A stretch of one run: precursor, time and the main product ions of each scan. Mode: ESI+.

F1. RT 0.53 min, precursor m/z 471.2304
{471.2299:100  59.0634:21  411.1704:6  409.1681:3  301.1308:3  263.0204:3  454.2535:3  453.1216:2  88.1186:1  85.0782:1}

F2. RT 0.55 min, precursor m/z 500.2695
{387.1790:100  105.0691:29  121.0651:14  88.1131:10  114.0928:9  86.0712:8  113.1088:7  267.1155:6  483.2185:6  267.1332:5  483.3318:4  483.3628:4  380.0581:4  387.2054:4}

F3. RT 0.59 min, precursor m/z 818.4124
{415.2122:100  432.2391:61  818.4119:40  387.1809:28  404.2070:19  119.0854:9  281.1374:5  135.0801:2  267.1217:2}

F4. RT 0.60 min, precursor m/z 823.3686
{437.1938:100  823.3677:34  409.1627:27}

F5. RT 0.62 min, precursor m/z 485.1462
{485.1521:100  71.0622:68  425.1291:28  185.0108:9  365.0948:6  124.9900:6  245.0494:4  99.0924:3  387.1826:3  219.0358:2  97.0766:2  443.1329:2  305.0667:1}

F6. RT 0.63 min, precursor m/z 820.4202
{416.2179:100  820.4216:94  417.2181:66  433.2454:59  415.2144:59  434.2466:49  432.2404:39  388.1852:26  405.2141:19  387.1848:16  389.1859:15  119.0859:13  406.2182:11  404.2030:8}

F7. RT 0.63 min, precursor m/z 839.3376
{453.1690:100  425.1385:28  839.3467:27}

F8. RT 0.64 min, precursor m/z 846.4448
{415.2136:100  432.2407:59  846.4468:39  119.0859:8  281.1398:5}

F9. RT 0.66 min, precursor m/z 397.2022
{397.2032:100  119.0861:40  379.3005:3  133.0596:2  199.1086:2  119.0342:2  59.0635:1  119.0273:1  362.0168:1}

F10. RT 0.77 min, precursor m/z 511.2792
{511.2793:100  97.0756:47  494.2442:30  476.2309:26  293.1906:21  476.2508:11  125.1060:11  96.0487:6  343.2208:5  71.0578:5  493.2576:5  451.1396:5  325.2174:5  388.9657:4}

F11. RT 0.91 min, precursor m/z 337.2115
{59.0626:100  337.2139:66  279.0971:4}

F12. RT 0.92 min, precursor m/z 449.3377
{449.3383:100  59.0629:41  430.9497:9  367.2470:7  240.1499:3  386.9589:3  389.0259:2  88.1134:2}

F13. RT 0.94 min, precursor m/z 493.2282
{493.2330:100  59.0623:13  215.1509:2  435.2043:2  430.9541:2  386.9936:1  364.1782:1  310.9456:1  476.2996:1  432.9738:1  386.9672:1  368.8676:1  433.1280:1  103.0925:1}

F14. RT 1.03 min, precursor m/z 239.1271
{163.0733:100  239.1294:89  105.0344:56  77.0424:27  59.0507:21  180.8921:14  203.1447:10  79.0567:9  89.0570:6  180.9001:5}

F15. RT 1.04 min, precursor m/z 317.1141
{317.1151:100  256.9647:28  281.2566:8  230.2538:4  282.2397:3  300.2621:3  282.2552:3  299.2333:2  88.1123:2  98.9746:2  128.9513:2  300.1557:2  121.0978:2  111.0846:1}

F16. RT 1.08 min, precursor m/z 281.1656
{151.0281:100  150.0263:77  149.0224:57  281.1643:43  207.0900:24  206.0905:13  122.0311:5  123.0317:4  121.0289:4  205.0812:3  57.0735:3  262.9930:2}

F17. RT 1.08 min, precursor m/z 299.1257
{187.0008:100  130.9380:90  243.0650:41  96.9529:19  153.0104:14  280.9324:13  154.9344:10  147.0859:7  281.2424:6  257.9731:6  59.0630:4  112.9174:4  281.2601:3  151.0337:2}

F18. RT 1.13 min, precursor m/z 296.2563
{149.0230:100  279.1594:25  205.0856:17  296.2553:10  121.0289:3}

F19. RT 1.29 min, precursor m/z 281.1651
{151.0283:100  150.0271:90  149.0225:63  281.1654:35  207.0921:21  206.0900:8  205.0829:6  122.0306:4  121.0291:4  123.0373:2}

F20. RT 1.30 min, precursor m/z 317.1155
{317.1149:100  256.9638:44  257.9642:6  98.9774:4  59.0619:4  258.2462:4  299.1650:3  254.9355:3  215.9498:2  300.2535:2  274.9792:2  282.2505:2  256.2544:2  88.1115:2}

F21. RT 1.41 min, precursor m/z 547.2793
{547.2831:100  59.0627:12  530.3769:12  530.2655:3  404.2352:2  292.2351:1  133.0861:1  336.2622:1  403.2314:1  410.2052:1  408.1882:1  291.2347:1  119.0858:1  248.2093:1}

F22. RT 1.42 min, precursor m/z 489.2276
{489.2306:100  105.0691:20  369.1682:10  249.1109:9  119.0482:7  383.1500:5  229.0885:3  301.1509:3  293.1007:2  472.2751:2  143.0766:1  429.2533:1  429.0164:1  426.9412:1}

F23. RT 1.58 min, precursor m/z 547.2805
{547.2810:100  530.3762:13  59.0625:11  404.2300:2  119.0857:2  403.2392:2  292.2394:1  336.2593:1  133.0858:1  530.2623:1  291.2399:1}

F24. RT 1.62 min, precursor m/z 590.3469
{590.3500:100  88.1130:23  573.4009:7  427.3072:2  291.2326:2  486.2110:2  503.2493:1  133.0854:1  573.3579:1  447.2578:1  530.1901:1  441.3278:1  177.1130:1  588.4822:1}

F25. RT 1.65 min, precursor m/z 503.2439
{503.2437:100  119.0842:15  105.0703:12  486.3514:5  369.1707:4  249.1090:4  133.0637:4  383.1866:4  119.0499:3  301.1437:2  383.1692:2  398.9441:2  383.1513:2  249.1237:2}

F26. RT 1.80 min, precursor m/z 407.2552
{407.2578:100  301.1415:53  155.0098:39  87.0572:11  253.2425:8  155.0224:6  129.0999:6  129.1080:6  253.2587:4  89.1191:2  85.0989:2  57.0705:1}

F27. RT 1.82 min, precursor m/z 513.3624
{513.3672:100  184.0731:19  185.0757:14  186.0771:13  495.3560:4  495.3864:2  124.9984:2  328.2099:2  328.2955:1  187.0766:1  453.1989:1}

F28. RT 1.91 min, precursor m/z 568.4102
{510.3555:100  568.4094:15  184.0728:12  492.3448:8  104.1072:2}

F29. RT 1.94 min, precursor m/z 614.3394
{614.3394:100  532.3394:91  473.2622:33  451.2240:21  554.3274:19  104.1078:3  327.2996:2  552.2940:2}

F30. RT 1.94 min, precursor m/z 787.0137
{532.3400:100  787.0144:31  473.2668:19}

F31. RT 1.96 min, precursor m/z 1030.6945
{1030.6888:100  1019.7075:13  510.3547:3  532.3334:2  1027.3999:1  473.2629:1  776.0206:1}

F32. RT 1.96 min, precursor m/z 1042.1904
{532.3373:100  1042.1885:96  533.3406:35  473.2645:25  474.2667:4  1039.3364:3  104.1068:2  524.3762:2}

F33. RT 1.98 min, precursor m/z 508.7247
{492.3411:100  230.2512:57  184.0737:49  492.3628:36  491.3176:32  473.3368:31  491.2910:8  59.0603:3}

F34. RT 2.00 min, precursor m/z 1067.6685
{1067.6598:100  532.3386:29  1041.6833:14  473.2671:4  1043.6495:3  533.3386:3  104.1062:2  1042.6692:2  1049.6584:2  613.4493:2  954.5342:2  1064.2595:1  1042.6986:1  1064.2319:1}

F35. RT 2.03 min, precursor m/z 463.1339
{281.0547:100  223.0615:68  297.0837:43  207.0326:38  355.0698:35  371.0995:24  267.0047:15  445.1218:13  446.1255:13  341.0217:12  342.0186:11  265.0205:10  301.1419:9  149.0469:8}

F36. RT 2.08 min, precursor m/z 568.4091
{510.3571:100  568.4071:21  184.0730:11  492.3466:5}

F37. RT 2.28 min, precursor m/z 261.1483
{98.9742:100  160.0381:59  158.9994:47  140.0020:44  99.9797:43  159.0282:29  177.0695:25  141.0108:22  244.1480:7  59.0628:7}

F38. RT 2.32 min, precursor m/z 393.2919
{393.2921:100  149.0228:73  150.0261:70  151.0276:43  281.1629:11  168.0372:10  167.0327:9  169.0374:8  280.1634:7  71.0874:5  263.1584:3  113.1323:3  72.0919:2  57.0721:2}

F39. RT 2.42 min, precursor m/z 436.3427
{436.3432:100  391.2854:41  377.1270:21  149.0241:19  261.0421:7  167.0333:6  395.0881:5  419.2997:4  217.0531:4  279.1526:4  419.3192:4  419.3618:3  261.1548:3  401.2890:2}

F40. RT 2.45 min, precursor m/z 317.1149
{317.1187:100  256.9670:20  86.1002:4  98.9759:3  282.2491:3  59.0619:2  272.9185:2  300.2778:2  128.9507:1  102.0895:1  196.9604:1  158.9000:1  88.1140:1  258.2576:1}

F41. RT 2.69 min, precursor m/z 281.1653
{151.0276:100  150.0262:78  149.0235:51  281.1661:25  207.0923:18  205.0869:4  206.0901:3  123.0322:3  121.0279:2}

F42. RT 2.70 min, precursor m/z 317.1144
{317.1148:100  256.9684:13  256.9541:13  214.9468:12  274.9774:8  128.9499:8  282.2459:7  59.0628:4  300.2228:3  58.0686:1}

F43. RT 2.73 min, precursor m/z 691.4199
{413.2666:100  691.4217:33  301.1422:28}

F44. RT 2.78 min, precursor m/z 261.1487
{98.9761:100  158.9944:47  141.0044:39  160.0022:39  140.0040:32  99.9779:27  159.0317:21  121.0964:19  59.0639:18  201.0650:17  141.0110:17  99.0029:16  140.9622:12  201.0280:12}

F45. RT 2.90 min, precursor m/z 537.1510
{371.1025:100  355.0726:80  281.0499:43  267.0005:39  520.1433:39  282.0580:35  504.1237:33  492.9240:32  493.1519:24  341.0261:21  372.9496:20  416.8879:18  342.0219:13  500.8334:13}

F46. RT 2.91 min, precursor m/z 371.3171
{129.0539:100  355.0749:90  59.0618:68  267.0034:61  259.1884:46  147.0636:38  354.3728:36  111.0425:34  244.9412:32  241.1796:27  250.9752:17  73.0474:15  268.9769:13  266.9830:13}

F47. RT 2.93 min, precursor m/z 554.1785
{371.1031:100  355.0713:60  554.1791:32  223.0640:23  281.0518:18  267.0005:14  537.1502:10  207.0329:7  297.0814:6  519.1381:6  341.0188:3  445.1191:3}

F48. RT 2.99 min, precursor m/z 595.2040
{595.2034:100  59.0627:19  317.1155:6  535.1178:1  532.8809:1  413.2625:1}

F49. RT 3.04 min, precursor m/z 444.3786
{444.3822:100  59.0623:28  427.3904:8  310.2097:7  427.3684:7  185.1175:7  427.2783:6  409.2675:5  341.2688:3  386.3190:3  309.2126:3  102.1319:2  302.1519:2  409.3331:2}

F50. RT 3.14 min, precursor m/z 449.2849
{59.0625:100  367.2837:30  389.2655:6  104.9924:2}

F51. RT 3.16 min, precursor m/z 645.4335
{301.1414:100  645.4332:21  367.2836:12}

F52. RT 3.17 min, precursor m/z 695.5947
{351.3079:100  695.5986:41  580.5377:24}

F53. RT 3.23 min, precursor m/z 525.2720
{465.2514:100  525.2737:48  391.2155:17  213.0043:4  367.2821:2  405.2329:2}

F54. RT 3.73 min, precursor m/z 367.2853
{88.1128:100  89.1160:34  322.3124:9  280.0970:3}

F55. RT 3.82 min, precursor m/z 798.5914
{391.2849:100  798.5927:17  149.0226:14  279.1591:7  167.0333:5  408.3109:4  261.1484:3}

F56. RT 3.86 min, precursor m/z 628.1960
{371.1023:100  355.0703:84  628.1964:83  445.1215:26  223.0636:22  281.0518:17  341.0188:15  266.9995:15  429.0894:15  593.1600:8  297.0832:7  611.1713:6  207.0321:5  241.0749:3}

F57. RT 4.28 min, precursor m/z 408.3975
{149.0230:100  391.2848:81  167.0332:16  279.1588:11  113.1328:4  261.1489:4  408.3933:3  71.0865:3}

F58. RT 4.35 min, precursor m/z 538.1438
{223.0631:100  281.0521:92  521.1187:56  538.1469:54  207.0323:39  299.0615:18  297.0808:12  503.1103:9  480.2609:4  415.0381:3  225.0439:3  478.2568:3  191.0019:2  283.0475:2}

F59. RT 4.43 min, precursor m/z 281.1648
{151.0278:100  150.0254:89  149.0235:57  281.1653:23  207.0919:17  206.0884:8  121.0294:4  205.0849:4  122.0344:4}

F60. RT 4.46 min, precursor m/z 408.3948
{149.0231:100  391.2845:88  167.0336:16  279.1587:12  113.1328:4  408.3945:4  261.1478:4  71.0867:3}

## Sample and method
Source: Homo sapiens
Method: reversed-phase LC-MS positive mode QTOF
Run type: standard
Material: lipid standards
Study: Metabolomics Workbench ST000743 - GNPS - Metabolomics of bariatric weight loss
Repository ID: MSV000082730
